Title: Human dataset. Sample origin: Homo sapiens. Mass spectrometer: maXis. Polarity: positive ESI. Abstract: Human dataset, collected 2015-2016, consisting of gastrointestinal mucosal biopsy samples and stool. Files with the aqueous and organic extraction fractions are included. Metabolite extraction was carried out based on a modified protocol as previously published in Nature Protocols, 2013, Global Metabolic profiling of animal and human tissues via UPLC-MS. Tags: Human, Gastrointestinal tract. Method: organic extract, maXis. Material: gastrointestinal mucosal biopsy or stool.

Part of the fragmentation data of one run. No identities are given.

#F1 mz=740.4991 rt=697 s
strong (>30%): 184.0683 597.4696 598.4720 599.4860 600.4875
medium (5-30%): 263.2311 313.2648 337.2675 601.4955 603.5165

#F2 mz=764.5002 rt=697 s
strong (>30%): 184.0696 623.4852
medium (5-30%): 185.0731 186.0735 337.2662 577.4977 624.4893 625.4960 761.5652
weak (<5%): 107.0855

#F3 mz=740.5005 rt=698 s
strong (>30%): 184.0694 597.4673 599.4847 600.4873
medium (5-30%): 263.2295 306.2701 313.2640 598.4725 601.4963 603.5173

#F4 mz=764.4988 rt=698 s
strong (>30%): 184.0694
medium (5-30%): 185.0739 337.2650 623.4828 624.4890
weak (<5%): 124.9983 330.2699 338.2677 577.5024 761.5687

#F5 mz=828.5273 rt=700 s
strong (>30%): 184.0696 645.4674
medium (5-30%): 146.9791 185.0720 623.4869 646.4711 769.4544 770.4563 828.5270
weak (<5%): 647.4744

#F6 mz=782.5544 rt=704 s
strong (>30%): 184.0734
medium (5-30%): 124.9988 185.0742 782.5523
weak (<5%): 186.0749

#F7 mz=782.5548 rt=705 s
strong (>30%): 184.0737
medium (5-30%): 124.9988 185.0738 782.5513
weak (<5%): 186.0745

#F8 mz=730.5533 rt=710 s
strong (>30%): 184.0700 339.2814
medium (5-30%): 135.1134 146.9795 307.2931 337.2651 340.2838 392.2828 545.4398 589.5349

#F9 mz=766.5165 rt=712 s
strong (>30%): 184.0704 623.4875
medium (5-30%): 146.9794 339.2830 341.2958 583.4536 624.4921 707.4443 709.4967 766.5151

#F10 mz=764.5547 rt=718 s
strong (>30%): 184.0823 623.5276
medium (5-30%): 185.0855 313.2878 624.5314 625.5364
weak (<5%): 105.0744 131.0915 282.2909 385.2862

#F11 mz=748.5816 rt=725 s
strong (>30%): 184.0883
medium (5-30%): 185.0911 359.2845 361.3004 388.2901 604.5812 605.5928 606.5946
weak (<5%): 362.3035 390.3062

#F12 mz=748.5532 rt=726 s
strong (>30%): 184.0814 359.2712
medium (5-30%): 360.2738 361.2867 362.2892 388.2751 390.2914 604.5588 605.5693 606.5733

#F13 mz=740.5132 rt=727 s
strong (>30%): 313.2704 599.4955 600.4991
medium (5-30%): 184.0721 203.1784 239.2347 314.2735 330.2765 601.5029 603.5264

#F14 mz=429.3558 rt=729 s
strong (>30%): 165.0857
medium (5-30%): 137.0911 149.0918 163.1062 166.0891 177.0850 191.1009 205.1147 219.1288 429.3545

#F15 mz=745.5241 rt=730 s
strong (>30%): 184.0671 603.5084
medium (5-30%): 314.2658 359.2449 600.4822 601.4884 602.4882 604.5121 605.5253 606.5273

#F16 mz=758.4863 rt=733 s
strong (>30%): 184.0583 185.0576
medium (5-30%): 124.9875 186.0581 758.4853
weak (<5%): 104.0967 166.0451 496.2837

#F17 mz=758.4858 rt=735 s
strong (>30%): 184.0578 185.0573
medium (5-30%): 124.9874 186.0582 758.4847
weak (<5%): 104.0967 496.2820

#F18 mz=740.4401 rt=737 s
strong (>30%): 313.2401 599.4372 601.4528
medium (5-30%): 109.0889 184.0533 203.1581 265.2231 600.4396 602.4547 603.4651

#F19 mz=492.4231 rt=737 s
strong (>30%): 236.2123
medium (5-30%): 137.1236 214.2267 224.2142 236.2440 237.2158 254.2228 264.2391 265.2458 313.2476

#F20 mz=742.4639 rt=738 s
strong (>30%): 601.4590 602.4616
medium (5-30%): 184.0563 263.2123 265.2267 313.2436 599.4415 600.4464 603.4711 605.4869

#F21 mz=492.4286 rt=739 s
strong (>30%): 236.2145
medium (5-30%): 109.0980 224.2190 237.2166 252.2444 254.2254 255.2270 264.2451 265.2488 282.2549

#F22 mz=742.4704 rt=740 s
strong (>30%): 601.4642 602.4672
medium (5-30%): 184.0579 263.2144 265.2296 306.2521 599.4496 603.4742 605.4935
weak (<5%): 337.2440

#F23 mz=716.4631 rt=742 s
strong (>30%): 575.4559 576.4594
medium (5-30%): 184.0592 239.2182 263.2158 306.2539 577.4623
weak (<5%): 109.0937 313.2488 337.2476

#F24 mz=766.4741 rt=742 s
strong (>30%): 184.0595 339.2628 625.4664 626.4696
medium (5-30%): 203.1636 265.2320 330.2523 340.2648 361.2444 627.4746

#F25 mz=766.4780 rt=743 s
strong (>30%): 184.0609 339.2643 625.4697 626.4739
medium (5-30%): 185.0637 203.1653 265.2332 330.2548 340.2665 627.4774

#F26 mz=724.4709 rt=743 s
strong (>30%): 184.0604 361.2458 362.2499
medium (5-30%): 185.0635 203.1637 266.2645 269.2061 279.2467 364.2335 583.4623

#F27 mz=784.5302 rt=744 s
strong (>30%): 184.0644
medium (5-30%): 124.9925 185.0643 784.5278
weak (<5%): 186.0656

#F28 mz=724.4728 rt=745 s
strong (>30%): 184.0610 361.2468 362.2513
medium (5-30%): 185.0640 203.1650 266.2657 279.2479 364.2344 365.2349 583.4672

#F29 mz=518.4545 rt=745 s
strong (>30%): 262.2342
medium (5-30%): 250.2355 263.2383 280.2426 281.2437 488.4486
weak (<5%): 76.9183 256.2408 262.2883 265.2577

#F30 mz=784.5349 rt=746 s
strong (>30%): 184.0656
medium (5-30%): 124.9932 185.0656 784.5317
weak (<5%): 186.0659

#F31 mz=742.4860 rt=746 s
strong (>30%): 601.4775 602.4801
medium (5-30%): 263.2185 265.2350 306.2587 603.4849 605.5070
weak (<5%): 109.0950 184.0619 339.2664

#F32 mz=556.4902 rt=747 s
strong (>30%): 264.2513 282.2587 283.2629 300.2701 318.2743 538.4784 539.4862
medium (5-30%): 252.2509 280.2401 301.2729

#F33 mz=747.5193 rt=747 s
strong (>30%): 184.0616 603.4831 605.5074
medium (5-30%): 121.0942 265.2337 385.2468 387.2628 602.4804 604.4907 606.5103

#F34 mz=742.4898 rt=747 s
strong (>30%): 601.4805 602.4834
medium (5-30%): 184.0628 263.2210 265.2365 306.2603 603.4874
weak (<5%): 109.0957 339.2682 605.5110

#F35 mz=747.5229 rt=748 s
strong (>30%): 184.0632 603.4877 605.5100 606.5137
medium (5-30%): 185.0668 265.2360 361.2495 387.2663 602.4816 604.4913

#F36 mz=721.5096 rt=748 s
strong (>30%): 184.0630 361.2511
medium (5-30%): 185.0651 203.1671 266.2669 279.2512 330.2575 362.2542 364.2382 583.4690

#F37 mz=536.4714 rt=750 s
strong (>30%): 262.2380 264.2528
medium (5-30%): 250.2391 252.2556 254.2374 263.2407 265.2560 280.2464 281.2525 282.2612

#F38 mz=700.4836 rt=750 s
strong (>30%): 337.2541
medium (5-30%): 121.0953 123.1118 135.1083 266.2679 279.2513 313.2597 338.2574 339.2685 364.2415

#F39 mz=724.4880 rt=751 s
strong (>30%): 361.2549
medium (5-30%): 119.0803 121.0957 184.0645 203.1698 266.2707 279.2547 362.2577 364.2420 583.4750

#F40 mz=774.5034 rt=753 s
strong (>30%): 184.0656 385.2536
medium (5-30%): 185.0709 198.0781 386.2592 387.2700 390.2567 630.5210 631.5317 632.5382

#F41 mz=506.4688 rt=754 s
strong (>30%): 250.2425
medium (5-30%): 110.0920 236.2309 238.2428 239.2437 251.2447 264.2552 265.2635 268.2535 282.2623

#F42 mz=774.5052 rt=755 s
strong (>30%): 184.0663
medium (5-30%): 185.0686 385.2548 386.2614 387.2725 390.2614 631.5386 772.5492
weak (<5%): 107.0832 120.9614

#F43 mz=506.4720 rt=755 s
strong (>30%): 250.2427
medium (5-30%): 238.2453 251.2455 252.2528 264.2575 265.2607 268.2520 269.2556
weak (<5%): 236.2292 253.2653

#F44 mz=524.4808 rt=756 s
strong (>30%): 250.2439
medium (5-30%): 238.2439 251.2468 264.2584 268.2531
weak (<5%): 236.2283 256.2526 265.2605 269.2562 506.4711

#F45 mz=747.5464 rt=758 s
strong (>30%): 184.0685 387.2767
medium (5-30%): 185.0708 361.2617 390.2627 603.5056 605.5286 606.5319
weak (<5%): 364.2488 602.5024

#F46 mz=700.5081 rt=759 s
strong (>30%): 337.2655
medium (5-30%): 95.0849 109.0992 266.2783 279.2618 338.2684 339.2777 364.2527 559.4931
weak (<5%): 263.2313

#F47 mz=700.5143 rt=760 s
strong (>30%): 337.2683
medium (5-30%): 266.2817 279.2640 338.2708 339.2787 364.2545 559.4988
weak (<5%): 135.1156 263.2323 365.2597

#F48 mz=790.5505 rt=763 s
strong (>30%): 184.0732
medium (5-30%): 185.0753 605.5439 606.5475 651.5256 788.6056
weak (<5%): 186.0773 341.3002 652.5332

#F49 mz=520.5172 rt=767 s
strong (>30%): 264.2746
medium (5-30%): 252.2718 265.2786 282.2846
weak (<5%): 184.0780 252.3034 256.2711 266.2827 283.2875 520.5136

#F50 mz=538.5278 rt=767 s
strong (>30%): 264.2744
medium (5-30%): 252.2738 265.2773 282.2847
weak (<5%): 256.2684 283.2875 520.5169

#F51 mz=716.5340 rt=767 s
strong (>30%): 184.0768 575.5111
medium (5-30%): 148.8812 185.0824 240.2404 265.2530 339.2932 576.5145 577.5262 578.5274

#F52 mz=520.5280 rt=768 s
strong (>30%): 264.2784
medium (5-30%): 252.2782 265.2812 282.2890
weak (<5%): 253.2825 266.2846 283.2935 520.5237

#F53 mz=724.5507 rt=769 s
strong (>30%): 337.2855 361.2851
medium (5-30%): 121.1063 203.1861 266.2929 279.2773 292.3096 338.2888 362.2908 364.2738

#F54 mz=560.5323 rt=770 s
strong (>30%): 560.5317
medium (5-30%): 363.1539 538.9078 544.9838 546.5581
weak (<5%): 114.1042 180.1141 407.9748 529.4351 558.5207

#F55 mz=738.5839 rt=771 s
strong (>30%): 184.0856 361.2946 597.5536 601.5482
medium (5-30%): 93.0762 107.0924 280.3137 294.2974 362.2941 378.2988

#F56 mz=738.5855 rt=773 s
strong (>30%): 184.0855 280.3167 361.2948 378.2974
medium (5-30%): 119.0949 203.1883 293.3021 362.3009 379.3041 601.5552

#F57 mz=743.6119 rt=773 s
strong (>30%): 184.0853
medium (5-30%): 185.0866 601.5501 602.5578 603.5660 605.5833 606.5887
weak (<5%): 125.0088 135.1247 265.2696

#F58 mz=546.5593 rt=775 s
strong (>30%): 262.2707
medium (5-30%): 234.2450 250.2718 252.2889 263.2763 264.2864 265.2919 280.2802 282.2979
weak (<5%): 108.0903

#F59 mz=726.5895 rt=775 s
strong (>30%): 337.2964 363.3127
medium (5-30%): 95.0926 279.2872 338.2987 361.2957 364.2853 364.3205 390.3024 585.5585

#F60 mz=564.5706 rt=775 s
strong (>30%): 262.2709
medium (5-30%): 250.2705 263.2738 264.2867 265.2895 280.2827
weak (<5%): 252.2854 281.2847 282.2987 546.5578
